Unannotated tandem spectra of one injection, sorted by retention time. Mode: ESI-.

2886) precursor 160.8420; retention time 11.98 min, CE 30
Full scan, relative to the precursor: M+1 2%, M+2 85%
59.0135:2.0
65.9406:2.1
70.1021:1.9
73.0293:5.7
90.1098:2.0
125.0604:2.0
160.8420:100.0

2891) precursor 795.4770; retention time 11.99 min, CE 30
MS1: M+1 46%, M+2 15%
59.0138:12.5
71.0136:5.5
75.0082:5.6
78.9586:4.3
85.0294:7.3
89.0242:11.1
99.0085:5.0
101.0243:10.3
113.0240:4.7
795.4751:100.0

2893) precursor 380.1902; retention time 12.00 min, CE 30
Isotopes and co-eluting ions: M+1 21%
59.0371:6.6
67.9794:14.9
67.9836:30.6
99.0453:22.8
120.0123:100.0
291.1859:6.8
301.0372:7.0

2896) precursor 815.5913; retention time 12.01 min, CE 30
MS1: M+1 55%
407.2797:100.0
408.2832:16.6
425.2907:50.1
426.2938:7.3
815.5911:21.2

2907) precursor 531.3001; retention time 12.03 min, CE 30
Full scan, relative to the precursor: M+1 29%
59.0138:56.4
61.9884:5.2
77.0021:4.5
104.1064:4.7
164.0004:4.4
325.1817:6.2
351.1439:5.7
417.3234:5.8
531.3000:100.0

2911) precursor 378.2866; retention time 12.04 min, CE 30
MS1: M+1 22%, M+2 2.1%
57.9536:79.3
76.0486:70.0
89.9651:69.5
259.2011:77.5
350.9962:100.0

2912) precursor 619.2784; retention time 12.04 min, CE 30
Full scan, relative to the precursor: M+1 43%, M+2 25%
73.8944:38.0
101.0245:60.2
102.0489:35.7
192.1044:49.5
255.1511:71.6
287.1411:100.0
319.1285:88.3
337.2376:77.9
390.3379:44.4
457.2798:66.4
592.9882:46.8

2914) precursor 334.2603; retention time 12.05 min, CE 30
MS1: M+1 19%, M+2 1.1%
67.8990:34.2
67.9029:100.0
83.9093:14.0
116.9622:15.2
125.9128:13.3
149.8886:13.8
203.0983:15.0
271.1073:14.6

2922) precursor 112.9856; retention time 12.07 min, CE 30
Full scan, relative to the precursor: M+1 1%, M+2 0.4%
93.0919:92.6
97.4394:95.8
103.9848:100.0

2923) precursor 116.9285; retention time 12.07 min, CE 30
66.7889:30.2
68.9590:100.0
71.1203:25.4
74.8871:27.1
77.4549:27.9
84.7397:33.5
87.7511:25.9
89.6220:31.2
97.4361:42.2
97.4416:55.2

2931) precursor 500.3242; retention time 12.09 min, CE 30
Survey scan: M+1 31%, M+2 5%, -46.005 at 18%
61.9883:100.0
68.0352:9.0
96.9600:4.4

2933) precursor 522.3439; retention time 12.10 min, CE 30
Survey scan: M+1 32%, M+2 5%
67.9215:12.2
84.0090:100.0
522.3408:18.9

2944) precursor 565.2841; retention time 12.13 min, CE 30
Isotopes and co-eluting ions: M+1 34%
79.9568:1.3
96.9598:4.2
190.9437:1.1
363.3206:1.3
413.4724:1.2
497.2920:2.2
565.2842:100.0

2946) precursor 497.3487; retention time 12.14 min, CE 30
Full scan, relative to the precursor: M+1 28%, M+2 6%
96.9600:100.0
416.4530:5.7
440.0914:5.8
465.8007:6.5
469.3374:6.0

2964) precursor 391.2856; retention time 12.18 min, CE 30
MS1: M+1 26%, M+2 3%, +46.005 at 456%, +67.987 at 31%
96.9599:0.7
391.2850:100.0

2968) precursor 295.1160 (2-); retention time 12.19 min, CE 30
79.9573:11.5
183.1385:12.6
227.1289:100.0
228.1318:3.3
229.0182:7.8
360.2211:14.9
361.2234:3.6

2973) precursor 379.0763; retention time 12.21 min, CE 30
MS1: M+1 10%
171.0253:9.6
175.0366:19.0
179.0306:7.7
191.0318:8.7
195.0430:12.8
199.0197:32.9
219.0263:100.0
239.0327:48.4
259.0386:77.9
279.0448:62.7
299.0510:57.6
319.0569:46.5
339.0638:14.5
379.0762:35.2

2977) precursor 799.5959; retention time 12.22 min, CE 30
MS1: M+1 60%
407.2801:100.0
408.2830:17.1

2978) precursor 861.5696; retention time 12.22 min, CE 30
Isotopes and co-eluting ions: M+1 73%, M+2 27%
96.9600:29.4
453.2315:100.0
454.2349:18.3

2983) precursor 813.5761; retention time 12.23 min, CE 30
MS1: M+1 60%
405.2643:100.0
406.2677:12.5
407.2798:24.3
408.2833:3.1
813.5752:7.2

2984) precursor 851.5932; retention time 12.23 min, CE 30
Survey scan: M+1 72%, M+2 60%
193.1405:3.0
222.7944:3.1
222.8126:3.6
407.2792:22.5
408.2831:5.1
443.2564:100.0
444.2606:17.1
689.5929:3.6

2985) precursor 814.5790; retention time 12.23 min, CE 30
407.2799:100.0

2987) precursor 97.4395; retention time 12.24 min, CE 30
68.1402:100.0
78.9591:39.5
97.4367:32.4
97.4430:27.8

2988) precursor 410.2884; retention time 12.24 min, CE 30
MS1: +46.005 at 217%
68.0268:0.7
292.2261:0.5
344.2665:0.9
346.2742:1.8
366.3002:1.1
392.2779:0.5
410.2891:100.0

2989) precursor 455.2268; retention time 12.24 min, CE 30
96.9600:16.5
98.9559:20.0
98.9641:3.3
407.2802:9.3
408.2836:9.2
409.2864:100.0
410.2891:4.5
455.2328:48.1

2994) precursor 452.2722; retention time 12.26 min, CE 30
96.9600:25.5
407.2800:100.0

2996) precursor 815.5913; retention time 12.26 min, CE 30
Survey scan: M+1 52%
407.2800:100.0
408.2835:16.2
815.5916:7.7

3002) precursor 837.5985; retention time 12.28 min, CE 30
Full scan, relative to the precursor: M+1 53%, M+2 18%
67.9367:3.8
93.0647:6.1
343.2642:2.5
407.2803:81.4
408.2836:13.8
411.2508:2.7
429.2625:9.7
837.5990:100.0

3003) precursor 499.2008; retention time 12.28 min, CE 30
61.9883:8.9
79.9574:100.0
80.9652:31.9
96.9601:56.3
149.0610:27.7
221.0831:8.9
229.0173:22.2
355.1908:6.1
387.2180:15.2
402.2035:6.5
404.2203:9.0
419.2858:27.3
468.8911:6.4
499.1939:54.5

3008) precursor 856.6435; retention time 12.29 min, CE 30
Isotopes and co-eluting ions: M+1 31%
62.9278:7.7
67.8950:66.0
74.0246:19.7
407.2804:24.3
448.3070:100.0
449.3139:29.3
490.4226:8.1
551.3411:7.9
753.7754:9.8
825.2668:8.4

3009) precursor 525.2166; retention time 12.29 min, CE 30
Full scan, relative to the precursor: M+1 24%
61.9882:10.3
96.9601:15.4
103.0397:10.0
116.9285:100.0
117.0193:13.5
158.1241:11.1
234.1197:10.2
267.1254:11.8
407.2794:11.3
408.2836:17.7
451.3913:10.1

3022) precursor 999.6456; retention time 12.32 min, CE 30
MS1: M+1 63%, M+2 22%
120.0820:11.8
124.0766:15.3
134.0973:3.1
245.1662:4.0
253.1710:6.1
257.1660:29.8
289.1559:14.3
378.2538:3.6
422.2462:6.8
466.2363:15.2
591.3188:100.0
592.3220:18.0

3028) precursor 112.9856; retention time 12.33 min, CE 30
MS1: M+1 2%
51.5043:29.1
56.2485:27.8
60.2771:30.1
76.4855:37.6
80.6401:32.6
81.3632:29.7
92.2447:30.7
97.4362:100.0
97.4430:87.9
106.1255:31.6

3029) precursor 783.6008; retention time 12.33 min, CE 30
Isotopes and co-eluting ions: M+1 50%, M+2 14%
59.0139:5.3
101.0243:3.4
391.2854:100.0
392.2887:13.4
409.2959:6.5
737.4116:16.6
738.4151:5.7
783.6021:4.2

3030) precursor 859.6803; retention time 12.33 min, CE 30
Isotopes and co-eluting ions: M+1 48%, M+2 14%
407.2802:100.0
408.2834:17.1

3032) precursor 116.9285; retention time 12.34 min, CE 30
68.1223:100.0
97.4403:52.7

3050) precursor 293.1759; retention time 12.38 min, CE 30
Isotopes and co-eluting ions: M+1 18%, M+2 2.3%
71.0138:7.4
192.1161:3.4
220.1469:38.4
221.1547:100.0
222.1582:5.1
236.1055:92.5
237.1093:4.7
293.1772:40.2

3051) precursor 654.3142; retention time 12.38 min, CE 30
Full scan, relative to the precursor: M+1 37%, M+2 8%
61.9884:100.0
257.1658:3.9
591.3193:11.4

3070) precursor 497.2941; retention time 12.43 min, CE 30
96.9599:61.6
497.2938:100.0

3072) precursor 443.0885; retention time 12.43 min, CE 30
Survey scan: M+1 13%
199.0365:18.3
215.0318:14.0
219.0425:29.3
223.0203:16.5
239.0493:11.3
243.0262:100.0
263.0325:88.2
283.0386:63.0
303.0449:67.0
323.0512:96.0
343.0574:60.4
363.0639:40.2
383.0694:40.6
443.0882:75.0

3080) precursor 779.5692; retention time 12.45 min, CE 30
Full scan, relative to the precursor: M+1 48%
389.2699:100.0
390.2735:12.6

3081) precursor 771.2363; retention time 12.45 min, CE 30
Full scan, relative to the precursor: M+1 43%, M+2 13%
61.9884:18.0
66.9314:12.7
67.9266:100.0
109.1278:12.9

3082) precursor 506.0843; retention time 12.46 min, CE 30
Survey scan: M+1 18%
61.9884:100.0
67.9030:40.5
67.9070:15.6
129.1290:6.4
239.7251:6.5
443.0886:20.8
462.5203:6.3
495.6024:7.4

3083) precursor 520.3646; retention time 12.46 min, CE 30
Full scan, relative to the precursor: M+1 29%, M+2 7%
59.9895:1.8
130.0871:57.2
148.0444:5.4
223.0920:2.3
451.9265:2.1
458.3697:3.7
520.3684:100.0

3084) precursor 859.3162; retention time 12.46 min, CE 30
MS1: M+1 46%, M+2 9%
68.0687:27.1
138.8657:27.1
296.9269:27.6
309.7715:29.2
407.2808:100.0
557.3553:33.4
838.4451:32.8

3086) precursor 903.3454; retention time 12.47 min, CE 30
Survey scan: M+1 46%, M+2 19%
204.8403:67.3
316.2800:72.9
321.1982:68.8
429.1666:63.6
772.7044:100.0
819.0262:70.2

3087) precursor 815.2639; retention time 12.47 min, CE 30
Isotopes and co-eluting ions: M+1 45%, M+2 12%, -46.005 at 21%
83.1019:16.3
159.8703:18.3
295.1706:22.7
342.2162:18.2
407.2837:100.0
469.4255:21.3
654.3098:19.7
772.7695:18.8
808.6343:23.4

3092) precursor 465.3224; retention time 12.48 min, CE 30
89.0241:6.3
96.9599:100.0
401.3059:7.9
421.2938:6.5

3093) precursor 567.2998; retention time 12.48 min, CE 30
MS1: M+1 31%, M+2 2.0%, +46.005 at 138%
63.0361:5.8
100.0301:1.2
355.4174:1.5
567.2994:100.0

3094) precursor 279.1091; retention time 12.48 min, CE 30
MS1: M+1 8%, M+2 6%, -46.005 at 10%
88.0323:23.5
96.9600:100.0
205.0872:31.4
233.1032:41.9

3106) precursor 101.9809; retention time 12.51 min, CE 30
55.4791:32.7
59.1334:38.9
59.6600:31.9
67.4922:36.4
68.3176:100.0
68.3215:79.7
70.0971:37.0
91.2713:35.0
95.5334:40.3
97.4367:74.0
97.4426:71.8

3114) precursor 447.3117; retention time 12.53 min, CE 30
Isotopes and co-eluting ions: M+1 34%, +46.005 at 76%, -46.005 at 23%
73.0295:45.5
373.2751:2.6
405.2653:1.9
447.3165:100.0

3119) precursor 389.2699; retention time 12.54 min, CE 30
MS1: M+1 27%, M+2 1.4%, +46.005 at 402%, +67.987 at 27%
389.1078:0.6
389.2697:100.0

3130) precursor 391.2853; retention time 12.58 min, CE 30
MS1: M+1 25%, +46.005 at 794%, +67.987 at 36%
373.2747:3.5
391.2850:100.0

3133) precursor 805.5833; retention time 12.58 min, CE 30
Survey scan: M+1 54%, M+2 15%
67.9726:2.6
373.2741:2.0
391.2853:66.2
392.2885:9.2
409.2958:5.5
805.5829:100.0

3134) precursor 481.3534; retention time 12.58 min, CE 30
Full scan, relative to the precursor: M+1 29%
61.9882:33.6
89.0244:50.6
96.9599:100.0
100.9880:17.6
138.8990:16.9
152.9970:17.7
481.3552:37.8

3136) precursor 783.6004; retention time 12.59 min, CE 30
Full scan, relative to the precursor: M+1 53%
391.2856:100.0
392.2888:15.0
409.2960:5.3
783.6013:6.2

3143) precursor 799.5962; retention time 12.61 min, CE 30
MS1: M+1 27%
407.2804:100.0
408.2843:20.3
409.2885:4.4
799.5896:3.5

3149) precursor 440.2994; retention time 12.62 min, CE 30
55.9758:6.6
57.9989:6.1
61.9883:12.4
83.8825:5.2
99.1274:6.9
141.1505:5.6
376.2919:7.3
392.2898:20.6
393.2886:12.8
394.2936:100.0

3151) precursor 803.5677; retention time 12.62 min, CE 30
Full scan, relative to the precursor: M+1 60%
67.9746:4.7
67.9786:4.0
389.2696:39.3
390.2734:10.2
391.2848:46.8
392.2878:5.5
409.2969:3.1
411.2507:2.0
772.7932:1.8
803.5659:100.0

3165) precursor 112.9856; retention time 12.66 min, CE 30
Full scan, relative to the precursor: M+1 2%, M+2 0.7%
69.5330:100.0
97.4398:56.8
99.0326:51.9

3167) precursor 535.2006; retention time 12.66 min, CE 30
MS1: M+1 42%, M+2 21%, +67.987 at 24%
68.9952:5.6
68.9991:5.1
96.9602:4.8
389.2704:7.6
445.2043:100.0
446.2080:9.8
461.1993:3.8
489.1925:60.0
490.1992:5.5
535.1985:32.8

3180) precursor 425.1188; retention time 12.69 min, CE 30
59.0140:3.1
78.9591:5.4
183.2358:3.1
227.2019:31.5
228.2056:15.9
256.2373:8.0
313.0740:3.5
361.1331:100.0
362.1344:7.8
379.1435:17.1
407.2814:10.4
425.1175:10.9

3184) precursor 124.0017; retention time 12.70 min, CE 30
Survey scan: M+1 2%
64.3004:86.4
68.4098:76.8
78.3503:81.9
97.4405:84.9
103.7907:100.0

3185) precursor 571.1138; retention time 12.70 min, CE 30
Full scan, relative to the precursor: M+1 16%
152.9957:60.3
267.0429:34.7
287.0486:37.0
291.0267:26.5
311.0324:77.0
331.0386:56.2
351.0450:54.3
371.0509:52.8
391.0571:38.0
411.0626:42.0
431.0677:43.4
451.0764:33.7
471.0817:23.1
571.1129:100.0

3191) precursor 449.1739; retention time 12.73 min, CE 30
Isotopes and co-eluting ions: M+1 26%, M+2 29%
61.9883:12.5
78.9588:6.6
83.0503:10.5
97.0293:13.1
110.9853:7.2
112.9853:6.2
167.0119:11.4
281.2488:100.0
282.2560:7.9
403.2502:10.9
405.3008:25.2
412.7060:5.3

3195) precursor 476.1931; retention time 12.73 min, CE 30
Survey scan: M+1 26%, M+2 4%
61.9884:100.0
77.9676:6.9
84.0088:10.5
125.8468:6.1
146.0079:7.4
268.9937:7.0
408.2858:13.2
431.2792:11.3

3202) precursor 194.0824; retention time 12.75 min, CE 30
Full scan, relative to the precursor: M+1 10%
179.0589:0.8
194.0823:100.0

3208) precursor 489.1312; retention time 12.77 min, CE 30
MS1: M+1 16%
112.8501:17.7
146.8445:15.6
217.9445:16.0
314.3460:23.6
343.0926:24.7
428.8636:19.2
489.1293:100.0

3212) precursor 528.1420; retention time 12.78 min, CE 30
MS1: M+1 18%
61.9884:100.0
68.0343:70.3
84.0091:56.6
96.9601:26.1
100.0212:12.2
223.0106:12.3
349.3297:13.2

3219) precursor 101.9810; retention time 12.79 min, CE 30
51.7311:13.2
68.0472:100.0
69.5603:13.2
74.3885:12.7
85.2074:12.5
97.4394:52.5

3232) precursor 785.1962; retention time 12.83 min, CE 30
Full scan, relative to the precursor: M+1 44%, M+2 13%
121.0294:100.0
122.0328:3.8
209.0455:72.9
210.0489:3.4
313.0720:9.1
401.0877:7.6
785.1950:16.6

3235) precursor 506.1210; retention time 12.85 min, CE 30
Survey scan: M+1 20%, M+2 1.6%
61.9884:100.0

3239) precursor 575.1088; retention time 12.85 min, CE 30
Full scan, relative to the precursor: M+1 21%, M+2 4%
84.0090:34.7
160.9059:30.7
180.9850:24.8
210.7528:27.3
289.0277:28.5
309.0362:39.5
329.0434:30.1
349.0484:63.6
379.7649:29.6
409.0651:71.1
429.0731:90.9
449.0764:31.2
469.0782:29.1
575.1078:100.0

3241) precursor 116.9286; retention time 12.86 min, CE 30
54.7902:89.8
55.4109:88.0
68.7417:82.6
75.2283:96.7
97.4430:100.0
98.4454:82.7

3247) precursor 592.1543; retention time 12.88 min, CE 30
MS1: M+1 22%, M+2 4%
61.9884:48.0
64.0719:3.1
84.0091:100.0
329.0584:3.6
382.2025:3.3
387.0994:9.5
418.3705:3.9
524.3099:3.1
568.6023:4.1

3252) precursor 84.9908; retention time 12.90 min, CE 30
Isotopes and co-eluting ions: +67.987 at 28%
59.9363:100.0

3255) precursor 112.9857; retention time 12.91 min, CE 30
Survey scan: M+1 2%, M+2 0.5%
51.5815:14.5
54.2660:17.2
68.0088:100.0
68.0127:28.3
69.7942:19.1
93.1488:18.7
97.4387:66.1
97.8094:17.6
110.2854:16.7

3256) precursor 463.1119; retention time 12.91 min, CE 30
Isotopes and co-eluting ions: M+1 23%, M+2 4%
68.0077:9.5
96.9598:7.2
146.9385:3.1
149.0006:7.3
194.9886:100.0
227.2025:3.5
419.3193:4.4
463.1113:88.9

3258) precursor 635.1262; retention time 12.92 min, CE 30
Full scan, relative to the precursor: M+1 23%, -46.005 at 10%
311.0492:17.8
331.0552:17.0
335.0339:15.3
355.0380:24.0
375.0432:36.4
395.0506:34.6
415.0578:26.0
435.0624:25.8
455.0709:19.7
475.0718:22.3
495.0861:27.8
515.0891:18.1
535.0928:15.5
635.1263:100.0

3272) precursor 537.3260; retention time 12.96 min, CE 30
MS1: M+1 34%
78.9589:0.8
255.2335:1.0
445.2018:0.9
491.2152:0.5
537.3262:100.0

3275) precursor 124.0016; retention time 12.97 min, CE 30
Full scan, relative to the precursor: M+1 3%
52.1599:74.8
60.0107:79.3
71.3372:100.0
74.6529:72.9
78.5599:69.2
79.6766:67.5
93.0446:87.2
97.4402:79.3
98.9823:70.0

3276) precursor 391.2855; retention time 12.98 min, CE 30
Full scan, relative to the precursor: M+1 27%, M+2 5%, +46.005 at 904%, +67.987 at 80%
373.2752:0.7
391.2855:100.0

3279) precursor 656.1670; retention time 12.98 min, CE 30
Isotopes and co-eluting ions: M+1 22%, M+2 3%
61.9884:31.3
84.0091:100.0
253.0287:3.2
273.0334:4.6
373.0664:3.2
431.1076:16.5
451.1140:7.8

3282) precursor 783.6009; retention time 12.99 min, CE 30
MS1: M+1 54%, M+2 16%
391.2857:100.0
392.2890:13.4
409.2961:6.1
783.6014:10.1

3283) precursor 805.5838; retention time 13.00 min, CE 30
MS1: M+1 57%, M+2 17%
391.2853:63.2
392.2887:8.6
409.2961:4.8
413.2669:5.6
805.5831:100.0

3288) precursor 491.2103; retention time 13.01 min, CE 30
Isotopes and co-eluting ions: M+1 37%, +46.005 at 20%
90.0074:1.2
99.9257:7.8
100.9340:3.2
105.0727:1.1
115.9208:10.7
116.9285:36.4
190.1532:1.2
223.0374:1.4
400.7164:1.5
454.0835:1.6
463.2168:1.3
473.2048:2.1
491.2114:100.0

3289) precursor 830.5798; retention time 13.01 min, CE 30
196.0386:16.4
227.0879:7.7
241.2174:87.3
242.2212:14.2
330.0486:6.0
392.2879:8.8
438.2627:100.0
439.2681:15.2
497.7783:6.5
548.2090:7.1
772.6548:11.2

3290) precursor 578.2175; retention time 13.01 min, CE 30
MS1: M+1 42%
99.9259:6.8
115.9206:5.7
116.9288:12.0
144.9238:3.9
175.9439:4.1
442.2186:5.3
460.2309:8.7
473.2025:9.4
478.2379:6.2
504.2202:25.6
532.2161:6.3
534.2296:18.5
565.2084:8.8
578.2184:100.0

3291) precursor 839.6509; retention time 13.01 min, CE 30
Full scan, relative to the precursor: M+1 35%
385.3117:3.7
403.3227:6.8
447.3119:100.0
448.3160:20.9

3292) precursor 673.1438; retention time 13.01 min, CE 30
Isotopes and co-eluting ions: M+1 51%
87.0089:17.5
92.0459:19.8
103.0399:50.5
104.9058:22.1
212.1420:19.6
244.0187:20.2
506.3178:25.2
553.1137:28.5
572.6548:21.8
593.1187:28.4
633.1353:24.7
653.1383:49.2
673.1417:100.0

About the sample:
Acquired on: Thermo Scientific Q Exactive Plus
